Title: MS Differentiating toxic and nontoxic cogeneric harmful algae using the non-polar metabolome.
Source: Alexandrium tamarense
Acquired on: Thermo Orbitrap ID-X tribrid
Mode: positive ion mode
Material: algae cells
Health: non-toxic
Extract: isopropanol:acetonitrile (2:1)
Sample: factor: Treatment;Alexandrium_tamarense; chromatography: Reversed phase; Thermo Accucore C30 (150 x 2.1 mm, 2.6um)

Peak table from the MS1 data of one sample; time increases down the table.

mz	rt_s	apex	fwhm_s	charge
698.541	161	5.0e5	3	-
969.497	161	4.2e5	6	1
956.930	161	4.2e5	4	-
940.317	161	3.9e5	4	-
881.597	161	3.3e5	7	-
766.583	161	1.7e6	3	1
768.541	161	6.3e5	3	-
876.587	161	4.5e5	3	-
908.625	161	4.5e5	7	-
870.568	161	3.3e5	6	-
922.605	161	3.2e5	4	-
502.410	161	2.7e5	9	-
808.572	162	1.8e6	4	1
1885.061	162	1.1e6	6	1
840.620	162	7.4e5	3	1
593.441	162	5.1e5	3	1
644.439	162	4.4e5	10	-
1803.572	162	3.4e5	2	-
923.608	162	3.1e5	3	-
910.641	162	1.7e6	7	1
368.425	162	1.5e6	4	1
1004.682	162	1.2e6	4	1
974.564	162	8.9e5	5	1
654.515	162	8.4e5	3	1
780.541	162	8.2e5	3	1
977.654	162	6.3e5	4	-
655.489	162	5.8e5	2	-
582.407	162	4.9e5	5	-
900.599	162	4.5e5	7	-
654.494	162	4.4e5	4	-
659.471	162	4.4e5	2	-
756.541	162	4.4e5	7	1
632.473	162	4.2e5	3	-
561.415	162	3.6e5	3	-
979.521	162	3.5e5	4	-
902.509	162	2.8e5	3	-
633.434	163	1.9e6	4	1
656.510	163	1.4e6	3	1
698.557	163	1.1e6	2	1
388.342	163	9.7e5	8	-
724.557	163	8.1e5	3	1
712.572	163	6.6e5	3	1
480.426	163	4.3e5	3	-
611.452	163	4.2e5	4	-
472.436	163	3.9e5	3	-
783.575	163	3.5e5	3	-
660.483	163	3.3e5	6	-
803.544	163	3.2e5	2	-
644.488	163	3.0e5	7	-
393.298	163	2.4e6	3	1
436.342	163	2.0e6	3	1
810.573	163	1.1e6	8	-
478.389	163	1.1e6	3	1
1276.705	163	8.4e5	4	1
434.384	163	6.9e5	3	-
800.567	163	6.7e5	4	1
492.405	163	5.8e5	3	1
1020.713	163	5.4e5	3	1
709.440	163	2.9e5	3	-
713.439	163	2.9e5	3	-
1124.824	163	2.8e5	3	-
625.425	164	1.7e6	5	1
565.404	164	8.1e5	4	-
1314.862	164	7.9e5	2	-
831.492	164	7.7e5	3	1
610.489	164	6.8e5	4	1
458.420	164	6.3e5	3	1
259.190	164	5.9e5	9	-
697.444	164	5.3e5	3	-
660.462	164	4.7e5	3	-
1000.649	164	4.3e5	3	1
782.485	164	3.9e5	4	-
715.455	164	3.7e5	4	-
642.473	164	3.5e5	6	-
647.428	164	3.4e5	3	-
661.466	164	3.3e5	3	-
688.495	164	2.8e5	4	-
621.311	165	2.7e6	3	1
722.431	165	2.4e6	3	1
746.596	165	1.8e6	2	-
396.347	165	1.5e6	3	1
769.574	165	1.4e6	2	-
777.455	165	1.3e6	3	1
759.651	165	1.3e6	2	-
741.640	165	1.2e6	2	-
764.606	165	1.2e6	2	-
764.568	165	1.1e6	3	1
739.606	165	1.1e6	2	-
402.339	165	1.0e6	2	-
710.499	165	8.0e5	8	1
359.316	165	7.5e5	3	-
279.159	165	6.0e5	6	-
376.342	165	6.0e5	3	-
954.667	165	5.8e5	7	-
702.551	165	5.7e5	2	1
341.305	165	4.9e5	4	-
788.678	165	4.8e5	2	-
694.466	165	4.5e5	4	-
714.552	165	4.5e5	3	-
615.444	165	4.4e5	3	-
724.536	165	4.1e5	4	-
665.418	165	4.0e5	3	-
762.530	165	3.9e5	8	-
725.539	165	3.1e5	3	-
836.552	165	3.1e5	5	1
389.346	165	2.8e5	8	-
1716.037	165	8.9e5	2	1
732.541	166	2.1e6	4	1
1150.795	166	1.3e6	3	1
904.524	166	1.2e6	3	1
862.583	166	3.1e5	6	1
760.500	166	1.4e6	4	1
749.463	166	1.2e6	3	-
680.531	166	5.5e5	3	-
1538.966	166	4.5e5	3	1
566.463	166	4.4e5	5	-
594.494	166	3.9e5	3	-
868.594	167	1.9e6	4	1
1741.050	167	1.9e6	4	1
804.492	167	3.7e5	3	-
811.511	167	2.6e6	4	-
805.429	167	8.8e5	5	1
810.515	167	6.2e5	3	-
809.500	167	5.5e5	4	-
257.190	167	4.5e5	4	-
642.494	167	4.4e5	5	1
826.547	167	4.1e5	4	-
830.542	167	3.8e5	8	-
1718.050	167	3.7e5	4	-
810.496	168	1.6e6	5	1
173.449	168	1.1e6	2	-
886.583	168	8.3e5	5	1
754.477	168	7.6e5	3	1
819.608	168	7.5e5	6	-
778.290	168	5.5e5	3	-
693.492	168	5.1e5	9	-
790.784	168	5.1e5	3	-
587.410	168	4.7e5	4	-
840.562	168	4.6e5	3	-
622.447	168	4.6e5	3	-
798.516	168	3.4e5	4	-
813.517	168	3.2e5	3	-
373.322	168	2.9e5	5	-
1580.000	168	2.9e5	2	-
941.527	168	2.8e5	3	-
694.504	168	8.8e5	6	1
922.641	168	3.9e5	4	-
1114.653	168	3.6e5	3	-
1006.698	169	1.2e6	4	1
846.588	169	7.7e5	3	1
787.555	169	6.0e5	2	-
979.539	169	6.0e5	3	1
986.584	169	4.0e5	4	-
972.714	169	3.9e5	3	-
956.681	169	3.8e5	11	-
864.575	169	3.1e5	3	-
950.584	170	2.6e6	7	1
436.342	170	1.9e6	2	-
934.640	170	1.3e6	4	1
478.389	170	1.2e6	2	-
850.583	170	9.7e5	4	1
692.488	170	8.9e5	9	-
636.505	170	6.4e5	2	-
866.614	170	5.7e5	2	-
955.541	170	5.2e5	2	-
728.568	170	4.0e5	4	-
720.520	170	3.9e5	4	-
640.457	170	3.8e5	2	-
360.326	170	3.2e5	2	-
946.641	170	5.5e5	2	1
1558.934	171	1.8e6	6	-
734.557	171	1.6e6	4	1
700.536	171	1.2e6	5	1
1744.069	171	7.4e5	2	-
706.526	171	6.0e5	5	-
909.679	171	4.1e5	8	-
770.557	171	1.5e6	4	1
1020.713	171	4.2e5	6	-
1751.040	172	1.2e6	6	-
904.724	172	8.6e5	4	1
624.463	172	6.5e5	6	-
868.651	172	4.5e5	3	1
1046.678	172	4.2e5	4	1
750.552	172	2.6e6	4	1
784.573	172	1.4e6	6	1
940.651	172	7.3e5	4	1
751.478	172	5.2e5	3	-
713.519	172	3.5e5	7	-
769.489	173	2.8e6	4	1
856.594	173	2.7e6	4	1
688.536	173	2.7e6	3	1
1004.631	173	1.6e6	5	1
173.448	173	1.4e6	3	-
589.425	173	6.7e5	4	-
827.541	173	5.3e5	5	1
1060.694	173	4.4e5	4	-
792.824	173	3.8e5	4	-
780.282	173	3.7e5	3	-
852.575	173	3.2e5	5	-
841.577	173	3.1e5	3	-
